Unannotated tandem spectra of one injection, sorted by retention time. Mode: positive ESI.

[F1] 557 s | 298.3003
strong (>30%): 256.263 257.266
medium (5-30%): 133.086 152.030 177.109 198.090 237.933 247.126 248.991 258.261 284.183 296.143 296.297

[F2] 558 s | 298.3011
strong (>30%): 256.264 257.269
medium (5-30%): 95.085 103.095 167.087 184.900 214.923 237.884 251.156 257.932 258.270 279.236 283.174 293.821
weak (<5%): 245.820

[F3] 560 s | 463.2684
strong (>30%): 149.024 164.925 170.113 173.111 185.081 192.210 226.950 239.144 247.235 301.212 326.882 349.892 362.932 394.210 419.281 440.886 442.136 454.822

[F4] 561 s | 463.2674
strong (>30%): 226.953 242.300 297.081 375.171 385.202 393.210 394.215 395.951 397.290 417.059 445.369 461.293 461.348 461.386

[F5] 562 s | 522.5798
strong (>30%): 117.068 130.158 141.122 157.087 184.889 226.959 260.119 270.318 299.112 313.066 327.195 344.049 463.688 476.443 479.258 517.269 519.340 520.819

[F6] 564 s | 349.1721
strong (>30%): 173.098 276.115 306.865 347.094 347.142

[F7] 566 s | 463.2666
strong (>30%): 141.953 179.176 213.069 226.948 249.117 265.969 283.114 300.071 363.207 385.253 397.264 398.359 447.317 449.956 461.284

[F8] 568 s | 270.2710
strong (>30%): 98.105 108.073 217.188 268.180 268.203

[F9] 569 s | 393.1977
strong (>30%): 133.081 151.055 197.200 218.898 237.169 260.951 280.211 282.314 283.244 304.297 306.907 311.302 334.304 358.235 377.328 390.324 391.174 391.311

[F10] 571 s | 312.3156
strong (>30%): 117.961 128.824 171.111 177.117 189.162 242.282 270.279 281.188 310.207 310.304

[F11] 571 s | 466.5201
strong (>30%): 129.988 184.884 226.965 242.926 259.898 294.146 332.817 332.944 366.700 389.232 417.795 435.296 463.298 463.767 464.302 464.382 464.787

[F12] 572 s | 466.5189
strong (>30%): 463.291 463.776 464.275
medium (5-30%): 191.927 199.095 215.257 217.960 228.961 242.291 261.126 265.962 280.888 306.901 329.132 422.120 463.247 464.303 464.750

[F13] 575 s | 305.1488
strong (>30%): 146.066 152.965 172.098 208.887 216.895 221.921 227.873 238.924 256.933 284.859 285.686 303.108 303.175 303.220

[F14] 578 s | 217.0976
strong (>30%): 81.014 89.905 175.115 188.097 215.049 215.125

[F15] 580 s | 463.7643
strong (>30%): 125.133 135.000 200.946 215.084 226.955 277.145 328.933 330.907 381.030 385.249 385.300 408.721 428.225 428.736 461.173 461.209 461.255 462.101

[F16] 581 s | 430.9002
strong (>30%): 226.953
medium (5-30%): 149.020 158.962 213.101 239.234 241.069 242.012 263.171 273.176 294.928 299.205 311.291 395.389 415.261 416.259 428.225 429.315 429.387

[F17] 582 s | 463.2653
strong (>30%): 107.963 147.090 158.966 186.088 189.089 190.960 204.067 266.969 271.075 320.866 333.115 381.228 389.699 393.208 402.329 427.706 461.121 461.237

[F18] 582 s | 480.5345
strong (>30%): 149.022 177.136 214.259 265.962 304.951 309.178 346.958 383.225 394.270 409.325 439.101 444.308 448.222

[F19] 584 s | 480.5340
strong (>30%): 133.083 144.062 232.131 255.289 261.110 267.103 369.228 385.988 418.044 439.301 440.353 441.292 452.217 453.244 474.796 477.277 478.119 478.283

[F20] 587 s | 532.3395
strong (>30%): 135.001 173.079 188.105 226.953 227.065 298.938 325.927 329.237 465.226 466.296 521.336 522.383 529.296 529.465 529.812 530.323 530.407 530.522

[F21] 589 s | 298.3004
strong (>30%): 130.011 147.042 147.875 163.093 172.105 219.992 220.932 239.145 252.873 257.255 258.281 268.047 296.191

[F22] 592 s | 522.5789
strong (>30%): 184.889 226.255 259.113 268.297 270.320 308.950 320.859 332.734 388.850 453.335 488.347 489.583 519.337 520.536
medium (5-30%): 384.905 456.267 519.840

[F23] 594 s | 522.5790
strong (>30%): 189.121 267.092 270.320 307.147 320.869 331.367 350.305 384.226 441.346 453.165 453.351 457.488 472.313 488.338 488.839 492.330 517.868 520.530

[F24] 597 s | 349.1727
strong (>30%): 160.131 191.937 197.967 218.171 235.124 271.092 306.897 347.128 347.166 347.218

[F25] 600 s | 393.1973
strong (>30%): 94.129 95.082 129.991 145.101 158.959 172.121 190.004 211.090 220.105 226.949 265.952 325.180 329.133 332.303 390.172 390.260 391.193

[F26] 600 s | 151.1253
strong (>30%): 120.082 134.097 135.105
medium (5-30%): 107.072 109.016 121.087 136.122 137.120 149.091 149.110

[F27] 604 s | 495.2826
strong (>30%): 226.951
medium (5-30%): 158.964 214.122 243.088 294.938 340.199 362.927 364.667 424.822 425.909 455.129 463.269 463.775 464.281 492.279 492.552 493.319 493.555

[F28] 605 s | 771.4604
strong (>30%): 158.962 159.972 226.954 362.920 430.918 498.904 566.894 634.877 769.418
medium (5-30%): 263.016 265.109 303.198 304.221 496.292 515.814 572.903 701.409 769.557

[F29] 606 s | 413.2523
strong (>30%): 109.101 161.137 173.124 197.970 231.092 255.219 267.260 301.141 339.260 345.158 394.369 410.473 411.260 411.345 411.465
medium (5-30%): 249.264 301.295 302.141

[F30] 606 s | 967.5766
strong (>30%): 495.298 496.302
medium (5-30%): 226.952 469.925 497.304
weak (<5%): 216.927 256.977 289.048 425.889 430.910 494.552 495.247 524.804 679.929 742.755 922.994 930.325 965.841

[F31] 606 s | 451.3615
strong (>30%): 129.988 167.108 413.265 414.261 419.274
medium (5-30%): 166.088 239.154 247.120 269.188 271.889 383.298 448.264 449.284

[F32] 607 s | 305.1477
strong (>30%): 220.931 262.061 280.084 303.102 303.141

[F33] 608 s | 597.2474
strong (>30%): 595.378
medium (5-30%): 122.098 125.111 158.962 226.956 243.106 326.882 421.807 451.238 513.330 523.321 534.567 559.294 562.362 593.162 593.521 594.282 595.270

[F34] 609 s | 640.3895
strong (>30%): 158.962 186.090 213.077 213.110 217.096 243.129 250.173 270.738 311.301 529.321 555.319 569.318 596.594 621.380 623.659 638.161 638.382 638.618

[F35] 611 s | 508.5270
strong (>30%): 142.062 215.099 233.132 258.278 284.293 291.201 306.888 318.798 322.165 329.194 366.263 427.278 429.652 437.236 468.839 497.321 505.292 506.193

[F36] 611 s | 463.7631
strong (>30%): 173.004 198.954 226.953 242.288 252.888 259.120 277.105 291.228 294.952 325.173 341.199 347.132 364.916 395.873 414.431 437.842 462.200 462.252

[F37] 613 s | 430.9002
strong (>30%): 226.951
medium (5-30%): 133.102 156.985 158.964 217.120 219.149 227.954 228.957 294.943 399.214 428.286 429.182 429.241 429.313
weak (<5%): 133.083 323.273 375.199 415.259

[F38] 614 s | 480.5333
strong (>30%): 187.925 226.953 228.267 240.878 242.282 243.287 244.291 256.299 312.181 316.107 344.051 354.896 442.293 446.421 461.298 477.292 478.328 478.446

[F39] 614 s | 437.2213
strong (>30%): 107.084 149.020 184.886 185.890 227.203 245.103 245.911 252.877 300.989 301.175 321.173 321.866 353.877 434.282 435.181 435.223 435.289

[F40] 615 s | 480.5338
strong (>30%): 133.081 231.273 242.282 243.253 256.305 257.305 265.976 270.306 305.156 337.149 369.029 413.267 416.829 441.301 442.302 460.281 463.799 478.748

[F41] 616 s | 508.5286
strong (>30%): 183.982 226.952 233.224 256.262 284.294 306.894 376.881 386.724 433.327 437.244 438.238 453.789 471.101 478.276 497.321 505.122 505.785 506.295

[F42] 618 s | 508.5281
strong (>30%): 100.114 172.063 226.951 260.884 284.296 319.839 326.350 363.305 371.821 434.246 437.235 451.785 458.877 465.826 468.984 492.577 505.340 506.564

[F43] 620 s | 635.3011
strong (>30%): 226.951 362.921 430.914 433.232 533.251 561.284 562.289 563.298 607.293
medium (5-30%): 90.977 158.965 226.987 418.378 430.981 460.221 461.237 498.906 633.507

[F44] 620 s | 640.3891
strong (>30%): 184.117 226.949 242.924 256.235 265.958 299.926 338.016 402.864 437.779 562.286 569.318 571.295 609.920 620.444 636.323 637.334 637.429 638.322

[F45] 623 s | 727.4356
strong (>30%): 226.950 242.924 243.949 252.881 276.109 296.266 306.280 306.897 319.221 370.970 387.252 488.405 592.809 685.440 694.958 724.419 725.456 725.525

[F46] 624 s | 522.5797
strong (>30%): 122.098 184.888 202.105 216.928 252.873 270.314 271.317 284.294 320.863 321.183 351.160 385.179 385.238 456.833 489.814 519.365 520.318 520.418

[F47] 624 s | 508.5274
strong (>30%): 171.060 184.889 208.062 226.952 256.262 257.264 270.323 299.316 306.902 308.902 312.325 336.765 344.930 371.131 424.732 437.240 467.355 506.567

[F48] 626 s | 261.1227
strong (>30%): 175.867 228.928 238.957 259.078 259.118 259.281

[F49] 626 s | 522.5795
strong (>30%): 68.960 197.970 252.881 265.962 270.312 284.304 320.867 330.868 388.854 441.299 455.265 456.276 456.833 480.572 488.352 519.302 519.383 520.350

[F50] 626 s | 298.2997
strong (>30%): 125.129 167.136 184.894 201.071 217.866 252.872 256.257 257.166 259.285 265.190 267.285 283.177 296.294
medium (5-30%): 296.160

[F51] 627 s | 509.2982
strong (>30%): 507.319
medium (5-30%): 116.110 158.964 226.954 256.268 257.272 264.083 284.298 287.896 289.204 292.926 435.177 439.163 441.310 471.074 506.335 506.532 507.231

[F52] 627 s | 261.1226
strong (>30%): 122.095 162.010 216.133 224.171 259.082 259.111 259.187

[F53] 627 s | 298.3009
strong (>30%): 131.068 158.964 165.054 176.982 184.887 185.898 245.234 252.875 258.276 280.292 283.024 283.174 296.170 296.296

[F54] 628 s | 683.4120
strong (>30%): 90.976 122.104 217.100 226.950 251.147 273.134 406.219 430.932 435.251 439.343 442.908 463.995 488.871 522.599 567.795 614.342 670.626 673.888

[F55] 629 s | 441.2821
strong (>30%): 172.107 191.092 211.240 226.952 227.055 232.134 262.900 262.926 306.883 346.780 376.244 406.708 413.155 437.230 438.232 438.296 439.257 439.336

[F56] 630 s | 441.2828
strong (>30%): 133.083 147.073 191.097 217.102 233.932 262.884 273.060 273.127 275.129 315.091 315.163 371.154 431.212 438.239 438.486 438.779 439.237 439.462

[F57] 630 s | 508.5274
strong (>30%): 122.102 128.951 157.045 227.118 242.923 256.268 284.289 286.307 306.894 385.159 437.230 439.285 439.467 441.304 442.299 478.309 506.336 506.751

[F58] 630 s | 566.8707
strong (>30%): 226.952 294.940 362.927 430.910 563.302 564.300
medium (5-30%): 90.982 158.965 175.031 198.127 227.959 265.981 340.904 433.211 435.255 564.351 565.222 565.318

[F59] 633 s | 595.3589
strong (>30%): 105.962 133.088 184.888 226.951 252.877 256.965 282.315 346.169 385.211 394.884 525.297 526.294 543.287 558.553 562.383 589.361 593.377 593.443

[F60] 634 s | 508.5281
strong (>30%): 441.296
medium (5-30%): 113.021 144.141 210.111 226.952 256.259 257.265 284.294 306.892 308.895 364.369 382.197 434.306 439.255 442.302 465.361 506.333 506.530

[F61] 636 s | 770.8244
strong (>30%): 226.952 362.930 430.908 498.898 634.871
medium (5-30%): 131.078 158.960 223.153 227.952 294.938 327.903 367.895 441.291 566.895 568.024 636.581 702.856 722.766

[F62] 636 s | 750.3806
strong (>30%): 709.379 710.383 711.381
medium (5-30%): 119.036 197.048 301.182 400.237 414.829 460.017 475.092 519.298 576.933 596.427 631.415 694.357 712.380 713.383 746.850

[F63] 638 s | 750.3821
strong (>30%): 709.383 710.379 711.383
medium (5-30%): 158.965 226.952 269.842 331.228 339.115 562.181 614.610 683.430 686.501 695.354 710.661 710.995 712.383 746.850 747.850

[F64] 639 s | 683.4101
strong (>30%): 128.114 158.966 261.104 265.227 403.229 475.213 550.759 593.279 613.335 614.329 615.360 654.491 655.276 680.918 681.330 681.416 681.488 681.552

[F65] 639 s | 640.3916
strong (>30%): 165.014 266.989 283.267 284.275 287.097 301.175 430.924 442.298 495.858 507.811 555.341 557.266 569.327 570.303 573.282 585.310 637.393 638.436

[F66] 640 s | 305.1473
strong (>30%): 197.979 281.693 282.181 303.118
medium (5-30%): 118.078 129.989 297.900

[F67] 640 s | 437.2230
strong (>30%): 150.025 162.994 172.118 177.115 184.987 186.895 253.877 268.298 305.153 330.676 371.170 381.311 391.384 402.234 434.198 434.267 435.205 435.377

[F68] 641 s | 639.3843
strong (>30%): 136.112 169.051 226.951 283.256 286.251 286.311 294.939 298.927 371.164 393.224 400.253 432.971 435.169 569.310 570.336 583.337 635.507 635.913

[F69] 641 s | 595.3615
strong (>30%): 122.098 173.079 176.089 184.891 226.947 268.327 271.161 362.924 424.909 430.912 456.859 487.117 494.565 525.294 526.294 535.601 568.365 593.371

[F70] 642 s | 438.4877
strong (>30%): 147.005 201.039 214.255 232.983 267.128 304.978 305.096 312.247 319.305 321.853 333.082 364.173 369.200 371.157 393.120 436.487
medium (5-30%): 145.114 285.298

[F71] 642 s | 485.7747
strong (>30%): 442.297 443.302
medium (5-30%): 158.969 162.996 210.116 216.917 255.136 312.296 319.130 351.961 389.345 418.861 441.297 442.249 453.274 482.253 483.265 484.217

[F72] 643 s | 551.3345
strong (>30%): 134.098 151.153 200.180 256.261 265.966 393.330 465.521 481.264 508.543 509.553 515.787 519.328 548.315 548.348 549.328 549.397
medium (5-30%): 272.161 518.793

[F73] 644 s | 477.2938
strong (>30%): 135.005 149.026 174.931 228.270 232.983 238.901 265.157 270.985 271.124 284.334 288.024 305.100 440.302 441.250 441.342 441.798 459.286 474.288

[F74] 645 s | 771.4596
strong (>30%): 226.952 430.914 566.886
medium (5-30%): 141.016 158.964 221.977 227.954 348.867 352.810 362.930 441.295 498.018 498.908 499.902 608.890 634.874 680.004 767.669

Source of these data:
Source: Cyanobacteria
Mass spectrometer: maXis
Preparation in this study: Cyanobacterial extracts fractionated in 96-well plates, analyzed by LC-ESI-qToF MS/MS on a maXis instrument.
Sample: method: LC-ESI-qToF MS/MS, maXis
Title: Cyanobacteria
Accession: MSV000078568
